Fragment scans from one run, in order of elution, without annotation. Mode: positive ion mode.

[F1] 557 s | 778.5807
(95.011, 0.01),(123.125, 0.01),
(132.083, 0.01),(137.132, 0.01),
(140.070, 0.01),(184.075, 0.14),
(187.155, 0.01),(279.169, 0.01),
(300.068, 0.01),(348.292, 0.01),
(463.276, 0.01),(466.302, 0.01),
(496.327, 0.01),(509.419, 0.01),
(544.532, 0.01),(707.509, 0.01),
(707.614, 0.01),(774.607, 0.03),
(775.607, 0.02),(775.635, 0.02),
(776.621, 0.01),(778.580, 1.00)

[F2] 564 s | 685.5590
(105.072, 0.01),(133.087, 0.01),
(149.133, 0.01),(264.271, 0.05),
(265.260, 0.01),(282.280, 0.07),
(283.281, 0.02),(300.292, 0.02),
(311.211, 0.01),(335.217, 0.01),
(339.185, 0.01),(344.245, 0.01),
(477.374, 0.01),(547.488, 0.01),
(548.468, 0.01),(648.623, 0.02),
(666.573, 0.01),(666.637, 0.02),
(667.637, 0.01),(682.541, 0.01),
(683.544, 0.05),(685.559, 1.00)

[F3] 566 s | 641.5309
(283.170, 0.01),(284.174, 0.01),
(310.310, 0.02),(311.312, 0.01),
(327.333, 0.01),(333.204, 0.01),
(389.227, 0.01),(473.343, 0.01),
(559.387, 0.01),(593.589, 0.01),
(594.610, 0.01),(639.440, 0.01),
(639.521, 0.02),(641.532, 1.00)

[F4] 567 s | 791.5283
(184.075, 0.05),(185.075, 0.02),
(199.024, 0.02),(217.033, 0.02),
(337.273, 0.02),(354.410, 0.02),
(359.264, 0.02),(413.277, 0.02),
(483.293, 0.03),(500.409, 0.02),
(511.290, 0.14),(512.289, 0.04),
(535.218, 0.02),(535.284, 0.22),
(536.283, 0.06),(615.494, 0.09),
(616.508, 0.04),(658.513, 0.02),
(675.513, 0.02),(789.499, 0.02),
(789.555, 0.02),(791.526, 1.00)

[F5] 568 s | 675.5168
(207.101, 0.07),(211.060, 0.03),
(263.122, 0.08),(333.205, 0.05),
(334.201, 0.04),(335.143, 0.03),
(339.284, 0.06),(391.212, 0.04),
(434.297, 0.03),(545.381, 1.00),
(546.386, 0.31),(547.385, 0.12),
(575.499, 0.04),(657.493, 0.06),
(672.488, 0.05),(675.521, 0.13)

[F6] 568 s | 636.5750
(95.089, 0.08),(121.103, 0.06),
(133.085, 0.57),(177.111, 0.17),
(195.125, 0.08),(196.122, 0.10),
(239.142, 0.07),(283.144, 0.06),
(283.174, 1.00),(284.178, 0.21),
(295.289, 0.07),(300.329, 0.08),
(310.312, 0.27),(314.303, 0.09),
(327.337, 0.15),(339.288, 0.08),
(356.384, 0.28),(497.267, 0.06),
(577.478, 0.07),(633.506, 0.07),
(634.717, 0.21),(636.575, 0.09)

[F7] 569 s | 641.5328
(104.998, 0.01),(192.146, 0.01),
(260.169, 0.01),(291.145, 0.01),
(292.229, 0.01),(305.202, 0.01),
(310.316, 0.02),(311.310, 0.02),
(323.199, 0.02),(327.342, 0.02),
(328.337, 0.01),(334.237, 0.01),
(335.325, 0.01),(373.233, 0.01),
(389.229, 0.01),(411.266, 0.01),
(473.327, 0.01),(473.354, 0.02),
(593.615, 0.01),(639.439, 0.01),
(639.517, 0.17),(641.529, 1.00)

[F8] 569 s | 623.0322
(125.991, 0.05),(289.944, 0.08),
(300.325, 0.11),(301.331, 0.05),
(329.956, 0.07),(331.954, 0.13),
(343.225, 0.08),(351.961, 0.07),
(393.970, 0.18),(413.977, 0.17),
(415.970, 0.11),(455.986, 0.24),
(457.981, 0.05),(475.993, 0.26),
(477.989, 0.40),(540.005, 1.00),
(541.011, 0.12),(558.016, 0.34),
(559.021, 0.05),(620.703, 0.50),
(621.506, 0.12),(623.031, 0.97)

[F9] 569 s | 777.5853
(184.073, 0.10),(187.106, 0.01),
(189.160, 0.01),(237.115, 0.01),
(305.249, 0.03),(307.249, 0.01),
(338.276, 0.01),(349.210, 0.01),
(422.298, 0.01),(468.386, 0.01),
(521.337, 0.01),(603.534, 0.01),
(635.459, 0.03),(636.479, 0.01),
(706.625, 0.01),(760.615, 0.01),
(773.565, 0.01),(774.519, 0.01),
(774.620, 0.02),(775.422, 0.01),
(775.623, 0.02),(777.585, 1.00)

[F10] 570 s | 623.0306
(289.944, 0.08),(300.323, 0.18),
(331.955, 0.16),(333.948, 0.07),
(343.222, 0.05),(351.962, 0.07),
(353.959, 0.07),(391.977, 0.05),
(393.969, 0.27),(395.964, 0.06),
(413.974, 0.16),(415.973, 0.14),
(455.987, 0.21),(457.980, 0.06),
(475.994, 0.26),(477.988, 0.40),
(478.978, 0.05),(540.006, 0.95),
(541.005, 0.09),(558.017, 0.29),
(620.707, 0.66),(623.034, 1.00)

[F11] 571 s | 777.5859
(137.128, 0.04),(184.072, 0.30),
(207.997, 0.05),(209.215, 0.05),
(263.117, 0.05),(305.255, 0.06),
(336.257, 0.05),(340.261, 0.04),
(345.321, 0.04),(357.191, 0.04),
(491.382, 0.05),(551.355, 0.04),
(563.473, 0.05),(575.364, 0.05),
(635.454, 0.15),(636.454, 0.05),
(744.571, 0.05),(773.590, 0.07),
(774.604, 0.11),(775.563, 0.07),
(775.620, 0.05),(777.587, 1.00)

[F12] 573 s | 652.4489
(327.078, 0.03),(383.144, 0.13),
(439.202, 0.46),(440.205, 0.15),
(495.266, 1.00),(496.271, 0.38),
(497.273, 0.05),(551.329, 0.60),
(552.330, 0.19),(553.336, 0.04),
(607.390, 0.24),(608.390, 0.11),
(648.727, 0.04),(649.746, 0.06)

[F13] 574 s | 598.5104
(138.128, 0.03),(356.393, 0.02),
(357.389, 0.04),(429.319, 0.04),
(457.363, 0.02),(594.688, 0.05),
(595.498, 0.04),(595.688, 0.09),
(596.479, 0.05),(596.633, 0.03),
(598.510, 1.00)

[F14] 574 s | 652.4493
(133.104, 0.07),(159.115, 0.07),
(282.311, 0.07),(329.378, 0.06),
(363.163, 0.07),(383.144, 0.23),
(398.396, 0.07),(439.197, 0.53),
(491.445, 0.10),(495.260, 1.00),
(496.268, 0.46),(497.264, 0.11),
(551.329, 0.65),(552.343, 0.22),
(603.932, 0.06),(607.394, 0.37),
(619.418, 0.07),(648.731, 0.49),
(649.499, 0.10),(649.741, 0.68),
(650.687, 0.15),(650.749, 0.31)

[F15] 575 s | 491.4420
(151.117, 0.05),(168.138, 0.06),
(171.088, 0.05),(172.862, 0.04),
(208.204, 0.06),(268.205, 0.04),
(283.316, 0.04),(288.806, 0.05),
(313.779, 0.04),(342.079, 0.04),
(365.138, 0.05),(381.415, 0.04),
(420.408, 0.05),(426.800, 0.04),
(489.289, 0.07),(489.366, 0.04),
(489.423, 0.15),(491.443, 1.00)

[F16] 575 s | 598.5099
(111.118, 0.07),(138.127, 0.08),
(183.178, 0.06),(206.091, 0.06),
(266.254, 0.08),(273.138, 0.06),
(311.319, 0.07),(314.333, 0.08),
(341.267, 0.06),(356.390, 0.08),
(357.385, 0.09),(358.400, 0.09),
(400.374, 0.06),(515.082, 0.06),
(558.481, 0.09),(594.707, 0.10),
(595.498, 0.34),(595.694, 0.63),
(596.499, 0.30),(596.628, 0.17),
(596.669, 0.11),(598.510, 1.00)

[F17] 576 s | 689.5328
(225.142, 0.01),(305.248, 0.01),
(483.316, 0.01),(491.440, 0.01),
(521.352, 0.01),(547.465, 0.01),
(685.556, 0.01),(686.558, 0.04),
(687.577, 0.01),(689.531, 1.00)

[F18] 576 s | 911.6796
(133.054, 0.01),(167.053, 0.02),
(177.114, 0.01),(276.162, 0.01),
(299.061, 0.01),(307.264, 0.06),
(308.268, 0.07),(309.275, 0.01),
(327.202, 0.01),(335.196, 0.01),
(356.074, 0.01),(424.197, 0.01),
(472.350, 0.01),(533.417, 0.01),
(598.494, 0.01),(613.438, 0.01),
(624.535, 0.01),(809.559, 0.01),
(907.714, 0.01),(908.680, 0.01),
(909.670, 0.01),(911.678, 1.00)

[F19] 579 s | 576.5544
(111.121, 0.15),(132.988, 0.16),
(133.087, 0.21),(137.130, 0.14),
(151.101, 0.35),(177.109, 0.33),
(195.122, 1.00),(207.137, 0.17),
(239.144, 0.14),(270.315, 0.26),
(271.307, 0.19),(276.260, 0.59),
(280.262, 0.27),(300.332, 0.39),
(308.299, 0.15),(315.219, 0.15),
(358.296, 0.18),(381.185, 0.15),
(478.556, 0.14),(529.501, 0.15),
(574.514, 0.30),(576.555, 0.29)

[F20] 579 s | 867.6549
(95.087, 0.01),(97.108, 0.01),
(215.181, 0.01),(271.135, 0.01),
(272.244, 0.01),(307.262, 0.04),
(308.263, 0.05),(309.272, 0.02),
(370.187, 0.01),(423.142, 0.01),
(459.303, 0.01),(473.338, 0.01),
(487.046, 0.01),(501.390, 0.01),
(533.236, 0.01),(557.384, 0.01),
(561.370, 0.01),(592.275, 0.01),
(593.222, 0.01),(593.272, 0.04),
(594.289, 0.01),(867.654, 1.00)

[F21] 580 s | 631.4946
(362.188, 0.04),(418.249, 0.23),
(419.251, 0.05),(474.312, 1.00),
(475.315, 0.25),(476.318, 0.05),
(530.374, 0.69),(531.378, 0.24),
(532.379, 0.05),(586.438, 0.40),
(587.440, 0.16)

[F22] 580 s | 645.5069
(474.317, 0.02),(530.376, 0.01),
(586.439, 0.01),(608.419, 0.36),
(609.426, 0.01),(641.529, 0.01),
(642.531, 0.08),(643.534, 0.03),
(645.504, 1.00)

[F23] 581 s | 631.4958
(308.291, 0.03),(336.324, 0.04),
(353.351, 0.05),(362.188, 0.04),
(418.249, 0.20),(419.253, 0.05),
(474.312, 1.00),(475.316, 0.32),
(476.316, 0.05),(530.375, 0.70),
(531.377, 0.25),(532.382, 0.05),
(586.438, 0.37),(587.440, 0.12),
(588.440, 0.03)

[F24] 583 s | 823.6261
(95.089, 0.01),(132.986, 0.01),
(191.149, 0.01),(191.990, 0.01),
(225.013, 0.01),(283.153, 0.01),
(290.256, 0.01),(307.263, 0.04),
(308.208, 0.01),(308.261, 0.02),
(309.267, 0.01),(339.294, 0.01),
(340.225, 0.01),(377.223, 0.01),
(473.377, 0.01),(493.381, 0.01),
(505.358, 0.01),(584.370, 0.01),
(687.478, 0.01),(739.508, 0.01),
(821.644, 0.01),(823.627, 1.00)

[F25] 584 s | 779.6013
(184.076, 0.03),(207.998, 0.01),
(307.260, 0.01),(308.263, 0.02),
(309.269, 0.01),(433.302, 0.02),
(434.308, 0.01),(713.541, 0.01),
(779.600, 1.00)

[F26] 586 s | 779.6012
(184.072, 0.03),(307.260, 0.02),
(308.263, 0.02),(309.269, 0.01),
(433.310, 0.02),(434.304, 0.01),
(611.464, 0.01),(638.478, 0.01),
(695.526, 0.01),(713.537, 0.01),
(714.549, 0.01),(779.599, 1.00)

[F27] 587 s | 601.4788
(159.112, 0.01),(188.052, 0.01),
(275.125, 0.01),(282.286, 0.01),
(287.266, 0.01),(298.311, 0.01),
(301.218, 0.01),(306.011, 0.01),
(323.250, 0.01),(325.206, 0.02),
(341.271, 0.01),(342.259, 0.02),
(421.177, 0.01),(433.298, 0.01),
(463.431, 0.01),(544.508, 0.01),
(545.388, 0.01),(597.521, 0.01),
(598.516, 0.11),(599.440, 0.02),
(599.512, 0.07),(601.479, 1.00)

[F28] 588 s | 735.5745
(236.147, 0.02),(307.260, 0.01),
(308.267, 0.01),(377.315, 0.01),
(474.376, 0.03),(475.381, 0.01),
(498.380, 0.01),(735.575, 1.00)

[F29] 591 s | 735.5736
(162.114, 0.02),(164.004, 0.02),
(236.147, 0.10),(237.152, 0.02),
(277.220, 0.01),(307.261, 0.02),
(308.269, 0.02),(377.324, 0.02),
(452.326, 0.01),(456.376, 0.01),
(472.365, 0.01),(474.382, 0.14),
(475.379, 0.07),(478.342, 0.01),
(480.367, 0.02),(496.376, 0.02),
(497.352, 0.01),(498.389, 0.04),
(499.398, 0.01),(573.498, 0.01),
(595.456, 0.01),(735.571, 1.00)

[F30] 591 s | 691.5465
(308.266, 0.01),(691.547, 1.00)

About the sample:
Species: Trachymyrmex septentrionalis fungus garden with fungus
MS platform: maXis
Strain: JKS1884
Method: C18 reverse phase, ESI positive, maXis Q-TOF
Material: fungus garden
Extract: dichloromethane-methanol 2:1
Project: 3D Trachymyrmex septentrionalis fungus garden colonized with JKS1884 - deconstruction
